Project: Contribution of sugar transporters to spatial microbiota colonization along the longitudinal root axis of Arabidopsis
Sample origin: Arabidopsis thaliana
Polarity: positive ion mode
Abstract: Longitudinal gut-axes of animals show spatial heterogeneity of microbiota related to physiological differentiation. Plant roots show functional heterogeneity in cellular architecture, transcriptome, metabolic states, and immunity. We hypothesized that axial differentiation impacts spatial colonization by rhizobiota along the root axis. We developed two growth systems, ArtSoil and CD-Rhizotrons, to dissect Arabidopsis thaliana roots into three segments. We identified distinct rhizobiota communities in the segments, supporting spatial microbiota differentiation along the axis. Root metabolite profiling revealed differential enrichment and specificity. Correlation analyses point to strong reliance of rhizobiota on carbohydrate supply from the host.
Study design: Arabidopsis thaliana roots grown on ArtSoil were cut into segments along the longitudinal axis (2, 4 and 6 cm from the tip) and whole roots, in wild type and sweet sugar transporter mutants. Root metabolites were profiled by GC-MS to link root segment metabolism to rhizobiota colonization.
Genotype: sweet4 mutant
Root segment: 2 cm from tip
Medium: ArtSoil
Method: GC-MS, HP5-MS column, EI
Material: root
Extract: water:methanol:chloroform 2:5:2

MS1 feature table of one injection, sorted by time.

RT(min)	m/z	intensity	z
7.17	113.0	7.1e3	-
7.17	98.0	2.9e3	-
7.18	112.0	2.1e3	-
7.21	101.0	7.6e3	-
7.21	129.0	5.2e3	-
7.21	116.0	4.5e3	-
7.21	173.0	3.2e3	-
7.21	160.0	2.5e3	-
7.21	111.0	2.4e3	-
7.27	146.1	6.8e3	-
7.27	171.0	2.7e3	-
7.27	188.1	6.6e3	1
7.27	170.1	4.4e3	-
7.27	129.0	2.2e3	-
7.27	142.0	1.7e3	-
7.28	165.0	2.0e3	-
7.29	355.0	6.8e3	1
7.29	267.0	5.8e3	1
7.29	152.0	3.6e3	1
7.29	140.0	1.5e3	-
7.32	99.1	3.0e3	-
7.33	71.1	1.1e4	-
7.33	85.1	9.3e3	-
7.33	83.0	1.6e3	-
7.33	200.0	1.6e3	-
7.34	191.0	2.2e3	-
7.37	201.1	2.4e3	-
7.39	187.1	1.4e4	1
7.39	117.0	8.6e3	-
7.40	129.0	2.9e3	-
7.41	128.1	1.3e4	-
7.42	355.0	3.7e3	1
7.42	266.9	3.6e3	1
7.43	159.0	1.7e3	-
7.44	179.0	2.2e3	-
7.44	216.1	1.0e4	1
7.44	188.1	9.2e3	1
7.44	114.0	4.6e3	-
7.44	231.0	2.1e3	1
7.46	146.1	3.9e3	-
7.46	102.0	1.9e3	-
7.46	165.0	8.1e3	1
7.47	106.0	4.7e3	-
7.47	195.1	3.2e3	1
7.47	178.0	1.6e3	-
7.47	103.9	1.6e3	-
7.51	89.0	3.2e3	-
7.51	189.0	2.9e3	-
7.51	172.0	2.4e3	-
7.52	146.1	7.8e3	-
7.52	103.0	5.6e3	-
7.52	191.0	5.1e3	1
7.52	285.0	2.1e3	-
7.52	142.0	1.9e3	-
7.52	207.0	1.4e4	1
7.52	265.0	1.4e4	1
7.52	248.9	8.3e3	1
7.52	188.1	4.7e3	-
7.52	170.1	4.5e3	-
7.52	251.0	4.0e3	1
7.52	192.9	2.2e3	-
7.52	204.9	2.1e3	-
7.52	353.0	1.6e3	-
7.53	187.1	6.1e3	-
7.54	355.0	2.5e3	1
7.54	66.9	2.2e3	-
7.55	82.0	2.2e3	-
7.55	97.0	4.3e3	-
7.55	68.1	3.3e3	-
7.56	119.0	2.9e3	-
7.56	109.0	2.5e3	-
7.56	124.1	2.0e3	-
7.56	133.0	1.2e4	-
7.56	211.0	8.1e3	1
7.56	256.0	7.0e3	1
7.56	195.0	5.0e3	1
7.56	137.0	1.9e3	-
7.56	163.0	1.2e4	1
7.56	135.0	5.8e3	-
7.59	166.0	2.0e3	-
7.60	151.0	2.9e3	-
7.64	241.0	2.5e3	1
7.64	187.0	2.0e3	-
7.67	355.0	1.8e3	1
7.67	218.1	8.1e3	1
7.67	80.5	5.3e3	-
7.67	204.0	2.0e3	-
7.67	188.0	1.5e3	-
7.68	103.0	1.3e4	-
7.68	86.0	1.1e4	-
7.68	146.1	1.0e4	-
7.68	119.0	9.0e3	1
7.68	191.1	8.9e3	1
7.68	104.0	6.7e3	-
7.68	100.0	6.5e3	-
7.68	117.0	6.4e3	-
7.68	101.0	5.0e3	-
7.68	116.0	4.6e3	-
7.68	171.0	4.3e3	-
7.68	105.0	3.8e3	-
7.68	115.0	2.8e3	-
7.68	61.0	2.5e3	-
7.68	172.0	1.8e3	-
7.68	189.0	1.7e3	-
7.68	190.0	1.7e3	-
7.68	162.1	3.5e3	-
7.68	88.1	2.9e3	-
7.68	173.0	1.7e3	-
7.69	225.0	4.3e3	1
7.69	227.0	3.1e3	1
7.69	253.0	1.1e4	1
7.69	237.0	2.9e3	1
7.72	216.1	4.6e3	1
7.72	172.0	2.8e3	-
7.72	188.0	4.4e3	-
7.72	231.0	1.8e3	-
7.73	128.1	2.9e3	-
7.73	111.0	1.8e3	-
7.74	112.1	1.5e4	-
7.74	126.1	1.1e4	-
7.74	83.1	9.3e3	-
7.74	141.1	8.3e3	1
7.74	97.1	5.4e3	-
7.74	140.1	4.3e3	-
7.74	82.0	2.9e3	-
7.74	68.1	2.0e3	-
7.74	67.0	2.8e3	-
7.77	89.0	3.2e3	-
7.79	201.1	1.8e3	1
7.81	112.1	9.5e3	-
7.81	181.0	6.4e3	1
7.81	82.0	2.1e3	-
7.82	169.0	1.7e3	-
7.84	233.0	1.9e3	1
7.86	85.1	1.0e4	-
7.86	89.0	2.3e3	-
7.86	216.1	1.5e3	-
7.87	139.0	4.4e3	-
7.87	140.0	1.9e3	-
7.89	99.1	4.3e3	-
7.89	98.1	5.9e3	-
7.89	112.1	4.6e3	-
7.89	113.1	4.5e3	-
7.90	102.1	2.7e3	-
7.91	214.1	2.2e3	-
7.91	95.0	2.4e3	-
7.92	81.0	1.6e3	-
7.92	285.1	1.1e4	1
7.92	72.1	1.1e4	-
7.92	91.0	5.4e3	-
7.92	108.0	4.3e3	-
7.92	63.0	4.1e3	-
7.92	143.0	3.8e3	-
7.92	88.0	3.4e3	-
7.92	195.0	2.3e3	-
7.92	200.0	2.0e3	-
7.92	232.0	1.8e3	-
7.92	120.0	1.8e3	-
7.93	118.0	7.0e3	-
7.93	116.0	5.2e3	-
7.93	198.0	2.6e3	-
7.93	109.0	2.0e3	-
7.93	120.9	1.8e3	1
7.93	132.0	6.7e3	-
7.93	117.0	1.1e4	-
7.93	215.1	8.8e3	1
7.93	83.1	3.6e3	-
7.93	145.0	2.0e3	-
7.94	173.0	1.6e3	-
7.96	371.1	2.5e3	1
7.96	369.1	9.2e3	-
7.96	370.1	4.0e3	-
7.96	265.0	3.0e3	1
7.96	248.9	1.9e3	1
7.99	71.1	1.6e4	-
7.99	85.1	1.1e4	-
7.99	70.1	8.5e3	-
7.99	141.1	4.4e3	-
7.99	99.1	3.7e3	-
7.99	140.1	2.7e3	-
7.99	112.0	2.4e3	-
7.99	100.1	1.1e4	-
7.99	156.0	5.7e3	-
7.99	246.1	4.5e3	1
7.99	128.0	4.4e3	-
7.99	129.0	2.8e3	-
7.99	114.0	1.7e3	-
7.99	86.0	3.2e3	-
7.99	142.1	3.1e3	-
7.99	101.0	2.5e3	-
8.03	169.0	1.0e4	-
8.03	193.0	7.0e3	1
8.03	170.0	2.4e3	-
8.04	133.0	1.4e4	-
8.04	105.1	5.9e3	-
8.08	169.0	8.6e3	1
8.09	227.1	3.8e3	1
8.09	217.0	1.7e3	-
8.10	210.9	2.8e3	-
8.15	179.9	3.7e3	-
8.15	379.1	3.0e3	1
8.15	322.0	1.7e3	1
8.16	250.9	2.8e3	1
8.16	193.0	2.0e3	-
8.16	285.0	1.7e3	-
8.16	207.0	1.3e4	1
8.16	265.0	1.2e4	1
8.16	249.0	7.0e3	1
8.16	205.0	1.7e3	-
8.19	132.0	7.3e3	-
8.19	87.9	2.2e3	-
8.19	100.0	1.2e4	-
8.19	74.0	1.1e4	-
8.19	191.1	9.6e3	1
8.19	87.0	8.6e3	-
8.19	186.1	7.7e3	-
8.19	204.1	5.3e3	-
8.19	157.0	3.5e3	-
8.19	101.0	3.2e3	-
8.19	174.1	1.4e4	-
8.19	64.0	4.2e3	-
8.19	114.0	3.6e3	-
8.19	86.0	3.6e3	-
8.19	102.0	1.9e3	-
8.19	187.0	1.9e3	-
8.20	155.0	3.4e3	-
8.21	96.0	2.6e3	-
8.21	209.0	2.0e3	-
8.22	221.0	1.8e3	1
8.23	65.0	3.8e3	-
8.23	98.0	3.0e3	-
8.25	100.0	6.2e3	-
8.25	144.0	3.1e3	-
8.26	248.0	2.7e3	1
8.27	101.0	7.3e3	-
8.28	103.0	1.1e4	-
8.28	106.0	5.5e3	-
8.28	89.0	3.6e3	-
8.28	88.0	3.6e3	-
8.28	145.0	3.0e3	-
8.28	180.0	9.3e3	-
8.28	95.0	2.6e3	-
8.28	61.0	2.4e3	-
8.28	205.0	2.1e3	1
8.32	98.0	2.8e3	-
8.32	89.7	1.5e3	-
8.32	195.0	1.9e3	-
8.32	194.0	4.5e3	-
8.32	228.0	2.1e3	-
8.33	227.0	3.8e3	-
8.33	336.0	1.6e4	1
8.33	241.0	6.1e3	-
8.33	211.0	3.7e3	1
8.33	242.0	3.5e3	-
8.33	225.0	2.4e3	1
8.33	243.0	1.8e3	-
8.35	113.1	4.5e3	-
8.36	112.1	2.7e3	-
8.37	144.0	1.9e3	-
8.37	217.0	2.4e3	-
8.39	140.1	2.3e3	-
8.42	118.0	3.9e3	-
8.42	209.0	1.7e3	1
8.42	80.0	1.5e4	-
8.42	119.1	1.3e4	1
8.42	159.1	9.0e3	-
8.42	64.0	8.6e3	-
8.42	103.0	6.3e3	-
8.42	104.0	3.1e3	-
8.42	102.0	2.5e3	-
8.42	143.0	2.1e3	-
8.42	142.0	1.6e3	-
8.42	115.0	1.6e4	-
8.42	105.1	1.3e4	-
8.42	128.0	9.6e3	-
8.42	133.0	8.4e3	-
8.42	129.0	6.9e3	-
8.42	145.1	6.2e3	-
8.42	160.1	3.0e3	-
8.42	89.0	2.2e3	-
8.44	158.0	1.8e3	-
8.44	146.1	4.6e3	-
8.44	100.0	4.2e3	-
8.44	144.0	3.9e3	-
8.44	219.1	2.9e3	1
8.45	113.1	6.2e3	-
8.45	234.0	2.2e3	1
8.45	114.0	2.1e3	-
8.45	140.1	2.7e3	-
8.45	84.1	7.3e3	-
8.45	141.1	5.6e3	-
8.45	155.1	4.1e3	-
8.45	97.0	3.2e3	-
8.46	99.1	8.4e3	-
8.46	70.1	6.4e3	-
8.46	67.0	2.6e3	-
8.46	157.0	1.6e3	-
8.48	228.9	1.7e3	-
8.48	228.0	4.7e3	-
8.49	125.1	2.6e3	-
8.49	98.0	3.2e3	-
8.50	211.1	2.1e3	-
8.50	171.1	3.6e3	1
8.52	186.0	3.5e3	1
8.57	158.0	1.9e3	-
8.57	133.0	9.7e3	-
8.57	114.0	3.6e3	-
8.57	188.0	2.4e3	-
8.57	144.0	1.9e3	-
8.57	262.1	6.4e3	1
8.57	172.0	3.4e3	-
8.57	259.0	4.3e3	1
8.57	87.0	3.4e3	-
8.57	189.0	1.9e3	-
8.58	180.0	2.7e3	-
8.61	201.1	1.9e3	1
8.61	100.0	3.9e3	-
8.62	142.0	1.9e3	-
8.62	102.0	6.6e3	-
8.62	232.1	5.4e3	1
8.62	260.1	3.3e3	1
8.64	98.0	3.0e3	-
8.64	141.0	1.6e3	-
8.64	99.1	1.2e4	-
8.64	70.1	1.1e4	-
8.64	84.1	9.7e3	-
8.64	155.1	7.8e3	-
8.64	173.0	5.7e3	-
8.64	156.1	5.3e3	-
8.64	128.1	5.1e3	-
8.64	111.1	2.4e3	-
8.64	68.0	2.3e3	-
8.64	82.0	2.0e3	-
8.64	113.0	1.2e4	-
8.64	126.0	1.1e4	-
8.64	83.1	4.9e3	-
8.64	112.1	4.4e3	-
8.65	97.0	3.0e3	-
8.65	204.1	1.3e4	-
8.65	129.0	1.2e4	-
8.65	219.1	8.2e3	-
8.65	217.1	5.1e3	-
8.65	220.2	4.1e3	-
8.65	293.1	3.8e3	1
8.65	92.0	2.0e3	-
8.65	203.0	1.2e4	-
8.65	101.0	7.5e3	-
8.65	96.0	3.5e3	-
8.65	171.0	2.0e3	-
8.65	95.0	1.8e3	-
8.65	187.0	1.8e3	-
8.65	184.9	1.7e3	-
8.66	91.0	8.4e3	-
8.66	106.0	6.4e3	-
8.66	89.8	6.4e3	-
8.66	373.1	5.8e3	1
8.66	312.0	2.0e3	-
8.66	157.0	1.8e3	-
8.66	120.0	1.5e4	-
8.66	89.0	1.4e4	-
8.66	297.2	1.3e4	-
8.66	175.0	1.3e4	-
8.66	104.0	1.3e4	-
8.66	161.0	1.0e4	-
8.66	387.1	9.6e3	1
8.66	176.0	9.6e3	-
8.66	102.0	7.1e3	-
8.66	163.9	6.4e3	-
8.66	237.0	5.6e3	-
8.66	252.0	4.1e3	-
8.66	88.0	3.8e3	-
8.66	93.0	3.4e3	-
8.66	295.1	2.8e3	-
8.66	281.0	2.2e3	-
8.66	386.1	1.9e3	-
8.66	238.0	1.6e3	-
8.66	143.0	4.0e3	-
8.66	311.1	3.3e3	-
8.66	162.0	2.6e3	-
8.66	215.0	2.3e3	1
8.66	81.0	1.6e3	-
8.67	359.0	1.9e3	1
8.68	280.0	1.8e3	-
8.70	224.0	4.2e3	-
8.70	110.0	3.9e3	-
8.70	254.1	4.1e3	-
8.70	238.0	3.2e3	-
8.71	217.0	2.1e3	-
8.71	146.1	8.7e3	-
8.71	286.1	3.4e3	-
8.71	144.0	3.2e3	-
8.72	98.0	2.2e3	-
8.73	85.1	1.1e4	-
8.73	129.0	4.2e3	-
8.73	101.0	3.6e3	-
8.73	99.1	3.5e3	-
8.73	173.0	7.5e3	1
8.73	113.1	3.5e3	-
8.73	116.0	3.0e3	-
8.75	181.0	6.4e3	-
